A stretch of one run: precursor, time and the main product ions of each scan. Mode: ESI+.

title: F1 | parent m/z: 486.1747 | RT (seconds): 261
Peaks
310.143, 100
311.143, 15
486.179, 12
288.158, 12
328.152, 9
484.314, 6
312.157, 5
329.149, 4
137.061, 4

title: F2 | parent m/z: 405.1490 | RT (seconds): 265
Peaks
201.055, 100
284.131, 30
202.060, 13
171.046, 11
115.053, 10
402.303, 9
181.088, 8
173.056, 7
375.001, 6
287.100, 6
195.009, 6
143.050, 6
190.108, 6
244.142, 6
202.098, 6
98.984, 5
228.165, 5
209.118, 5
145.104, 5
168.140, 5
231.150, 5
262.125, 5
285.128, 4
355.220, 4
114.953, 4
220.921, 4
271.104, 4
174.060, 4
225.072, 4
319.108, 4
95.086, 4
106.053, 4
267.319, 4
283.001, 4
205.131, 4
249.162, 4

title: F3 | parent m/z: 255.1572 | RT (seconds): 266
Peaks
255.158, 100
213.018, 9
197.077, 9
81.069, 8
178.124, 8
111.083, 8
183.153, 8
191.064, 8
95.085, 7
159.116, 7
116.005, 7
167.084, 7
239.145, 7
141.128, 6
233.039, 6
230.996, 6
178.047, 6
195.042, 5
219.204, 5
170.956, 5
131.062, 5
201.114, 5
236.103, 5
125.020, 4
138.074, 4
187.030, 4
217.893, 4
162.961, 2

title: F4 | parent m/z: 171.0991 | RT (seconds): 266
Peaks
171.101, 100
165.009, 19
169.043, 15
129.936, 14
135.119, 12
145.074, 12
95.083, 11
110.977, 10
153.130, 10
122.019, 8
136.976, 8
114.103, 8
159.141, 4

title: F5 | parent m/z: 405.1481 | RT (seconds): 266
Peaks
201.055, 100
171.044, 15
284.130, 12
143.045, 7
161.144, 6
202.109, 6
210.148, 6
165.092, 6
403.307, 5
283.136, 5
181.088, 5
119.088, 5
184.939, 5
271.146, 4
289.096, 4
312.036, 4
159.086, 4
173.060, 4
196.102, 4
278.180, 4
154.125, 4
195.140, 4
339.205, 4
357.029, 4
403.145, 4
139.016, 4
223.064, 4
288.130, 4
326.970, 4
113.060, 4
210.998, 4
214.168, 3
274.073, 3
283.096, 3
336.111, 3
376.140, 3

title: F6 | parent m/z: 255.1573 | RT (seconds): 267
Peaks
255.156, 100
81.069, 10
135.117, 9
229.098, 9
199.036, 8
236.099, 8
107.086, 8
210.065, 8
240.106, 8
168.983, 7
243.033, 7
158.059, 7
198.114, 7
195.074, 7
112.973, 6
197.082, 6
95.088, 6
89.057, 5
175.105, 5
158.102, 5
178.027, 5
205.128, 4
251.000, 4

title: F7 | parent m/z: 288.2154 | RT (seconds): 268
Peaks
288.217, 100
85.028, 67
229.144, 24
86.032, 8
127.111, 7
223.115, 5
129.077, 5
139.041, 4
207.020, 4
175.113, 3
108.081, 3
247.072, 3
137.010, 3
233.118, 3
242.077, 3
171.014, 3
179.143, 3
217.981, 3
119.083, 3
244.184, 3
211.133, 2
264.115, 2
124.112, 2
209.156, 2
250.145, 2
251.011, 2
121.098, 2
141.003, 2
269.194, 2
138.966, 2
219.093, 2
265.085, 2
88.042, 2
116.054, 2
149.136, 2

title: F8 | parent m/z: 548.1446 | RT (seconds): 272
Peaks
362.127, 100
326.107, 31
344.112, 29
390.116, 23
229.988, 19
363.139, 14
442.112, 13
345.119, 13
518.522, 13
245.211, 12
373.115, 12
329.096, 11
527.228, 10
484.127, 9
372.119, 9
414.130, 9
325.125, 9
345.144, 9
452.288, 9
115.961, 9
248.001, 8
299.132, 8
360.095, 8
399.139, 8
545.222, 8
460.702, 8
151.013, 8
291.128, 8
444.082, 8
361.201, 7
241.073, 7
252.025, 7
364.132, 7
99.027, 7
327.022, 7
526.496, 7

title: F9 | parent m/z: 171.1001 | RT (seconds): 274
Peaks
171.100, 100
131.929, 12
148.075, 10
100.989, 9
82.070, 8
150.961, 8
113.963, 8
155.111, 7
165.006, 7
91.054, 7
153.092, 7
105.067, 6
111.080, 6
150.017, 6
160.036, 6
83.085, 5
125.091, 5
112.990, 4
141.943, 4

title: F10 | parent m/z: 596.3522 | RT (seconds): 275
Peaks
345.181, 100
470.264, 76
596.354, 51
471.270, 33
285.161, 17
166.085, 16
180.101, 15
346.184, 14
593.325, 11
344.172, 10
126.092, 8
225.136, 6
594.331, 5
152.068, 5
272.151, 4
343.163, 4
213.144, 3
212.166, 3
116.045, 3
472.255, 3
487.157, 3
212.135, 3

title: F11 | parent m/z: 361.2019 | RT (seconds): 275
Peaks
361.201, 100
97.067, 24
327.190, 22
83.048, 18
205.151, 18
240.134, 18
199.151, 18
121.099, 18
105.065, 17
159.114, 16
119.085, 16
307.081, 16
326.662, 16
137.093, 15
184.076, 15
184.946, 15
289.110, 15
123.080, 14
178.093, 14
156.069, 14
171.118, 13
294.911, 13
319.192, 13
191.072, 13
223.133, 13
81.061, 13
99.060, 13
177.005, 13
240.093, 13
264.146, 13
327.130, 12
336.979, 12
136.073, 12
282.012, 12
149.012, 12
223.111, 12

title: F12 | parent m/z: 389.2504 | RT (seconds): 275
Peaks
389.252, 100
205.132, 19
102.090, 7
378.461, 4
116.078, 4
143.092, 4
296.038, 4
180.103, 4
353.061, 4
163.115, 4
347.151, 4
359.250, 4
156.141, 3
189.041, 3
294.059, 3
342.257, 3
138.068, 3
180.956, 3
206.128, 3
292.849, 3
124.990, 3
167.140, 3
181.123, 3
284.950, 3
319.062, 3
371.153, 3
181.080, 3
207.133, 3
223.153, 3
303.033, 3
346.094, 3
358.061, 3
129.066, 3
349.199, 3
349.884, 3
324.129, 2

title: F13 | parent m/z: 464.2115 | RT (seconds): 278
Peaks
464.218, 100
203.070, 48
288.159, 47
286.140, 27
297.127, 13
137.059, 12
287.150, 11
211.122, 7
311.138, 7
175.072, 6
289.162, 6
462.178, 6
298.114, 5
312.139, 5
404.204, 5
269.128, 5
345.151, 5
290.175, 5
330.152, 4
207.106, 4
287.124, 4
143.048, 4
283.111, 4
430.144, 4
171.044, 4
344.173, 4
239.113, 4
108.080, 4
117.068, 4
202.056, 4
343.123, 4
345.184, 4
99.987, 4
153.072, 4
205.090, 4
316.136, 4

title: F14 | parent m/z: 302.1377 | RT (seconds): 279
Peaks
302.142, 100
201.054, 72
143.049, 43
115.053, 18
283.106, 17
285.126, 15
300.214, 13
246.111, 11
118.090, 9
188.087, 9
176.045, 8
199.125, 8
211.027, 8
243.104, 8
113.087, 8
198.092, 8
213.159, 8
227.117, 8
286.122, 8
151.128, 7
165.076, 7
282.178, 7
265.066, 7
267.136, 7
205.132, 7
241.110, 7
122.104, 7
162.125, 7
213.092, 7
85.035, 7
202.052, 7
212.105, 6
218.057, 6
227.142, 6
106.926, 6
160.935, 6

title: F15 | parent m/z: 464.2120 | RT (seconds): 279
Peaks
288.160, 100
464.217, 65
203.069, 35
297.123, 32
286.149, 25
289.165, 24
204.076, 16
462.185, 16
137.058, 15
391.186, 14
205.075, 13
298.135, 13
159.097, 12
232.133, 12
237.124, 12
281.177, 11
301.040, 10
139.006, 10
172.953, 10
175.074, 10
145.066, 10
237.012, 10
159.026, 9
173.128, 9
188.047, 9
87.095, 9
121.103, 9
174.996, 9
201.054, 9
249.190, 9
311.141, 9
160.051, 9
271.153, 9
379.117, 9
449.314, 9
184.099, 8

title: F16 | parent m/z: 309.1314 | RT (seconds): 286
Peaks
309.135, 100
249.112, 11
135.118, 11
121.102, 11
175.031, 10
278.130, 10
261.145, 10
119.084, 9
192.994, 8
130.080, 8
205.097, 8
265.970, 8
85.028, 7
153.002, 7
256.992, 7
262.021, 7
110.071, 7
130.999, 7
190.059, 7
193.999, 7
266.191, 7
299.082, 7
176.966, 6
291.164, 6
136.928, 6
303.066, 6
89.063, 6
122.016, 6
307.186, 6
120.846, 5
159.964, 5
240.107, 5
254.159, 5
231.079, 5
291.061, 5
251.950, 5

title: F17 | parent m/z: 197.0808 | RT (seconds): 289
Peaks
197.083, 100
154.126, 28
154.063, 21
182.060, 20
180.100, 13
135.040, 12
97.072, 11
136.051, 11
159.007, 11
151.074, 11
85.062, 10
183.060, 10
125.056, 9
160.124, 8
115.958, 8
163.158, 8
131.091, 7
155.063, 6
136.032, 6
140.950, 6

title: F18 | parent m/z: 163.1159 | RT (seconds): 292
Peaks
163.117, 100
127.094, 26
133.061, 19
134.022, 18
105.036, 17
108.924, 17
124.954, 17
120.049, 16
139.035, 16
145.106, 14
151.042, 13
103.038, 12
93.035, 11
75.026, 8
133.968, 7

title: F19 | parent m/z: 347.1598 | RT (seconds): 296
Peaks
347.164, 100
329.148, 53
174.092, 50
148.076, 40
233.130, 38
190.088, 33
315.134, 33
136.079, 32
226.106, 30
345.234, 30
234.134, 27
241.096, 26
117.069, 25
216.103, 25
297.120, 23
269.136, 23
115.037, 22
110.058, 21
231.110, 19
234.113, 18
224.024, 18
127.007, 17
203.057, 17
221.021, 17
130.996, 17
260.156, 17
306.148, 17
134.099, 16
218.119, 16
130.089, 16
95.032, 15
138.052, 15
197.078, 15
326.964, 15
177.054, 15
252.101, 15

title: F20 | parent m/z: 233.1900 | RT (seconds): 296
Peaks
233.192, 100
215.127, 22
173.115, 18
217.159, 14
210.139, 14
139.078, 12
174.982, 11
196.995, 11
104.973, 11
175.111, 10
231.110, 10
181.037, 10
115.041, 10
141.063, 10
170.065, 9
200.089, 9
118.037, 9
132.966, 9
150.901, 9
155.104, 8
200.019, 8
215.105, 8
159.016, 8
167.036, 8
95.089, 8
141.090, 7
163.031, 7
197.029, 7
121.100, 7
144.993, 7
101.974, 7
167.134, 6
174.115, 6
98.974, 5
126.034, 5
219.091, 5

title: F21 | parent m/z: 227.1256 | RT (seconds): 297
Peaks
227.125, 100
125.987, 9
195.055, 7
115.014, 7
144.000, 7
159.971, 7
147.101, 6
145.015, 6
107.969, 6
113.056, 5
159.033, 5
204.968, 5
133.018, 5
140.105, 5
185.092, 5
110.106, 4
209.150, 4
167.107, 4
224.029, 4
161.969, 4
193.158, 4
167.074, 4
110.974, 3
162.024, 3
181.123, 3
116.964, 3
149.003, 3
163.939, 3
166.064, 3

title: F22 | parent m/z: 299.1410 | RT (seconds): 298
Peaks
299.144, 100
284.116, 23
237.104, 19
240.130, 19
201.050, 17
263.132, 16
180.075, 13
199.123, 12
139.041, 12
177.162, 12
225.103, 12
147.042, 11
273.230, 11
121.102, 11
279.174, 10
109.102, 10
201.003, 10
283.138, 10
81.070, 9
191.139, 9
238.115, 9
210.074, 9
225.138, 9
97.104, 9
181.048, 9
297.248, 9
123.105, 8
179.070, 8
204.126, 8
268.991, 8
99.116, 8
182.087, 8
190.070, 8
219.023, 8
283.107, 8
133.098, 8

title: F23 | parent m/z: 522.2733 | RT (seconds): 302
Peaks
328.231, 100
329.235, 20
129.071, 17
451.502, 15
282.226, 13
258.243, 13
381.184, 12
164.921, 12
450.065, 12
520.258, 12
261.113, 12
301.155, 11
365.062, 11
127.037, 10
179.041, 10
362.137, 10
455.221, 10
519.318, 10
217.201, 10
393.180, 10
225.016, 10
417.153, 10
127.007, 9
157.104, 9
212.966, 9
297.136, 9
255.195, 9
294.261, 9
479.035, 9
151.077, 8
303.125, 8
474.855, 8
144.936, 8
192.018, 8
199.148, 8
331.216, 8

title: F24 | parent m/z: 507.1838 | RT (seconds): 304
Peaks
151.075, 100
443.143, 93
343.139, 55
333.205, 45
459.106, 37
154.933, 32
191.108, 27
299.068, 23
484.177, 23
425.137, 23
291.092, 23
229.941, 22
201.166, 19
136.920, 18
426.139, 18
234.947, 16
315.196, 16
461.159, 16
299.150, 16
414.295, 15
113.963, 15
311.256, 15
502.196, 14
152.076, 14
299.103, 14
365.065, 14
407.118, 14
441.129, 14
179.933, 13
300.141, 13
413.059, 13
310.889, 12
361.150, 12
415.146, 12
219.171, 12
119.088, 11

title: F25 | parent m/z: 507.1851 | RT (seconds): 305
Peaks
151.075, 100
443.139, 90
444.152, 42
333.211, 42
343.131, 34
191.112, 29
152.077, 28
300.145, 22
234.943, 21
165.091, 19
131.086, 17
301.141, 17
136.923, 17
169.068, 17
425.134, 16
332.181, 16
201.145, 15
449.071, 15
363.183, 14
272.134, 14
461.167, 13
202.096, 13
231.105, 12
315.201, 12
441.100, 12
328.196, 12
187.110, 12
315.729, 12
437.184, 12
329.058, 11
463.151, 11
139.100, 11
142.022, 11
181.066, 11
331.184, 11
442.335, 11

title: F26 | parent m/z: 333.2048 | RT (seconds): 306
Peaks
219.174, 100
151.075, 51
117.071, 21
167.016, 19
203.139, 18
195.133, 15
220.180, 15
161.060, 14
217.988, 13
285.183, 13
311.203, 13
118.079, 13
187.024, 13
213.043, 13
312.858, 13
89.063, 12
219.068, 12
271.139, 12
160.092, 12
271.161, 12
331.209, 12
195.093, 11
273.124, 11
331.105, 11
116.070, 11
244.113, 11
190.099, 10
145.103, 10
271.782, 10
214.991, 10
227.072, 10
205.135, 9
254.130, 9
269.085, 9
241.135, 9
290.125, 9

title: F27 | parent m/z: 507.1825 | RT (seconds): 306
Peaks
332.185, 100
443.137, 77
113.964, 35
191.110, 33
121.102, 30
294.133, 28
151.075, 27
136.920, 23
466.159, 23
109.098, 22
342.686, 22
310.284, 21
279.087, 20
472.177, 20
315.192, 19
119.086, 18
275.035, 18
443.176, 18
279.209, 18
441.118, 18
86.092, 17
135.047, 17
199.085, 17
341.142, 17
484.168, 17
461.108, 17
320.146, 16
327.162, 16
387.146, 16
462.155, 16
259.122, 16
190.949, 15
343.163, 15
435.144, 15
83.020, 15
124.081, 15

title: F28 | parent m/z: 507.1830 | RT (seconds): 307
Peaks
443.140, 100
332.184, 68
425.128, 40
343.139, 36
113.964, 31
229.085, 30
229.939, 27
505.207, 23
444.138, 22
459.121, 20
486.156, 20
172.942, 19
384.172, 19
198.946, 18
136.920, 18
234.946, 18
464.108, 17
346.174, 16
345.170, 15
353.176, 15
230.986, 14
151.081, 14
297.191, 14
372.989, 14
165.168, 14
178.104, 14
355.101, 14
254.955, 13
471.318, 13
461.162, 13
120.089, 13
233.191, 13
409.321, 13
86.102, 12
202.167, 12
367.036, 12

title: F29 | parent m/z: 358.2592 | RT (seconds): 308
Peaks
358.255, 100
155.141, 10
223.172, 10
322.206, 8
326.666, 8
171.119, 8
109.104, 8
279.021, 8
137.131, 8
356.211, 8
299.196, 7
337.195, 7
97.067, 7
123.113, 7
145.961, 7
225.102, 7
277.251, 7
356.234, 7
80.965, 7
329.135, 7
91.051, 7
93.072, 7
115.056, 7
120.022, 6
135.007, 6
217.186, 6
246.119, 6
265.142, 6
159.118, 6
299.049, 6
223.144, 6
182.986, 5
243.066, 5
314.978, 5
261.112, 5
195.024, 5

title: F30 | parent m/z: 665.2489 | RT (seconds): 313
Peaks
315.135, 100
333.103, 78
315.090, 52
334.113, 39
233.091, 38
188.073, 36
622.018, 34
215.087, 29
231.080, 26
316.136, 23
177.112, 21
229.158, 21
316.096, 20
444.362, 20
453.241, 19
444.168, 19
291.097, 18
385.141, 18
109.102, 17
419.034, 17
426.999, 17
462.161, 17
213.070, 16
298.974, 16
416.083, 16
529.209, 16
102.054, 16
220.092, 16
408.755, 16
425.142, 16
135.119, 15
150.091, 15
194.079, 15
101.022, 15
311.219, 15
352.107, 15

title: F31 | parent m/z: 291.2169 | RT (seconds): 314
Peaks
157.124, 100
99.082, 26
227.141, 26
281.065, 14
260.189, 13
100.086, 12
119.069, 11
172.956, 11
158.128, 11
163.153, 11
223.047, 11
235.024, 11
227.070, 10
245.066, 10
279.055, 10
257.021, 10
269.016, 10
99.058, 9
202.113, 9
216.120, 9
234.939, 9
284.933, 9
123.113, 8
108.092, 7
192.058, 7
256.205, 6
209.119, 6
161.147, 5
225.933, 5

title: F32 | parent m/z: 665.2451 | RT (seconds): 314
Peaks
333.111, 100
315.136, 89
315.104, 54
233.092, 39
243.113, 24
316.106, 21
529.218, 13
334.117, 12
254.096, 11
138.070, 10
253.097, 10
312.137, 10
443.144, 10
530.194, 10
629.305, 10
243.054, 10
163.083, 10
262.022, 10
297.133, 10
610.388, 10
627.238, 10
144.070, 9
188.069, 9
217.130, 9
302.139, 9
633.229, 9
159.040, 8
177.162, 8
287.142, 8
647.246, 8
197.914, 8
224.100, 8
127.077, 8
128.060, 8
291.102, 8
327.047, 8

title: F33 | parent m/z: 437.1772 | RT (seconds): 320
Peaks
437.182, 100
377.160, 21
117.071, 20
246.166, 20
396.687, 15
162.921, 14
278.993, 13
349.188, 13
175.120, 12
346.123, 11
225.221, 11
115.037, 11
148.898, 10
170.115, 10
295.209, 10
352.195, 10
405.233, 10
141.897, 10
341.162, 10
379.117, 10
162.074, 9
163.208, 9
363.116, 9
377.109, 9
375.170, 9
209.087, 9
225.041, 9
215.179, 8
251.125, 8
273.000, 8
366.172, 8
133.104, 8
205.015, 8
205.198, 8
367.227, 8
223.096, 7

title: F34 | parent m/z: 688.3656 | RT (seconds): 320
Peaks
688.367, 100
184.074, 100
104.107, 39
512.336, 19
124.999, 16
185.077, 10
513.336, 8
494.322, 6
86.095, 4
671.385, 3

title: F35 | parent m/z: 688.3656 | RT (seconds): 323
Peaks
688.361, 100
184.073, 61
147.111, 32
120.086, 26
465.019, 24
211.127, 23
209.096, 23
604.848, 23
272.820, 22
454.143, 22
240.140, 21
564.685, 19
620.166, 19
481.321, 18
609.698, 18
264.170, 18
313.023, 18
207.123, 17
271.088, 17
566.964, 17
129.066, 17
165.065, 17
327.943, 17
194.119, 16
316.144, 16
418.971, 16
299.156, 16
423.123, 16
136.920, 15
241.198, 15
404.217, 15
425.172, 15
449.253, 15
470.268, 15
574.141, 15
579.126, 15

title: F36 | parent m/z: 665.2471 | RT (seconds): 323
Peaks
333.108, 100
443.151, 60
315.142, 51
530.200, 39
511.198, 30
334.116, 28
101.022, 26
444.147, 26
529.217, 23
215.083, 21
461.152, 21
316.106, 20
255.215, 20
316.135, 18
413.222, 18
162.094, 17
269.126, 16
311.235, 16
630.235, 15
185.098, 14
188.063, 14
106.085, 14
465.139, 14
284.083, 13
313.241, 13
163.091, 13
269.095, 13
315.097, 13
210.891, 13
263.092, 13
133.102, 12
187.107, 12
383.135, 12
134.055, 12
159.118, 12
254.984, 12

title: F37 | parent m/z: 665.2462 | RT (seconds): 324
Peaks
315.094, 100
443.143, 54
291.104, 47
315.132, 46
529.199, 45
333.104, 42
461.156, 34
197.129, 28
170.060, 26
233.089, 26
316.113, 26
631.235, 25
171.036, 24
186.088, 23
659.158, 23
234.094, 22
493.299, 21
110.075, 21
334.110, 20
170.102, 20
214.102, 20
86.098, 19
308.170, 19
189.076, 19
205.104, 19
210.120, 19
512.206, 19
662.429, 19
85.031, 18
544.106, 18
129.103, 18
161.069, 18
417.219, 18
503.214, 18
168.217, 17
203.081, 17

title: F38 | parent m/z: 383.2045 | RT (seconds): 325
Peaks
383.205, 100
179.111, 24
210.891, 17
367.253, 15
132.108, 14
111.982, 13
124.120, 12
179.131, 12
151.148, 12
164.152, 12
176.919, 12
159.061, 11
218.946, 11
373.271, 11
257.234, 11
81.072, 11
143.061, 11
147.114, 11
169.070, 11
188.144, 10
135.099, 9
145.100, 9
325.201, 9
338.168, 9
241.145, 9
365.291, 9
239.176, 8
341.096, 8
149.019, 7
172.967, 7
361.105, 7
184.075, 6
345.855, 6
181.032, 6
250.998, 6
264.099, 6

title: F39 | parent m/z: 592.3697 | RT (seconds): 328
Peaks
592.368, 100
418.325, 69
400.303, 43
416.335, 41
83.084, 37
401.305, 34
257.248, 30
415.263, 26
505.265, 24
419.314, 22
504.279, 19
142.066, 16
211.151, 16
84.080, 15
576.342, 15
159.032, 15
217.032, 13
220.859, 13
126.136, 13
199.017, 13
336.154, 13
250.993, 13
589.289, 13
252.265, 12
265.243, 12
210.995, 12
291.017, 12
103.040, 11
383.310, 11
448.257, 11
573.182, 11
233.192, 11
447.927, 11
165.165, 10
339.211, 10
445.152, 10

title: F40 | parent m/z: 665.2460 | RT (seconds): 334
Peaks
529.209, 100
333.105, 61
188.072, 54
315.134, 51
511.196, 46
631.238, 43
316.141, 37
443.142, 34
269.093, 33
187.088, 31
205.095, 29
233.090, 28
461.156, 26
315.099, 24
528.198, 24
199.070, 22
173.074, 21
249.090, 20
222.128, 20
530.198, 19
189.098, 19
341.106, 19
229.098, 18
351.126, 18
162.079, 17
271.149, 17
216.095, 16
421.232, 16
467.214, 15
134.056, 15
256.093, 15
267.117, 15
574.757, 15
425.127, 14
647.233, 14
238.104, 14

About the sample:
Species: Homo sapiens
MS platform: maXis 4G
Preparation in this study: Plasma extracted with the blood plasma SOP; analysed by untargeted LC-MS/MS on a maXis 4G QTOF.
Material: blood plasma
Clinical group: healthy
Project: Nobel twin study blood plasma
Tags: blood, serum, twins, NAFLD, Cirrhosis
MassIVE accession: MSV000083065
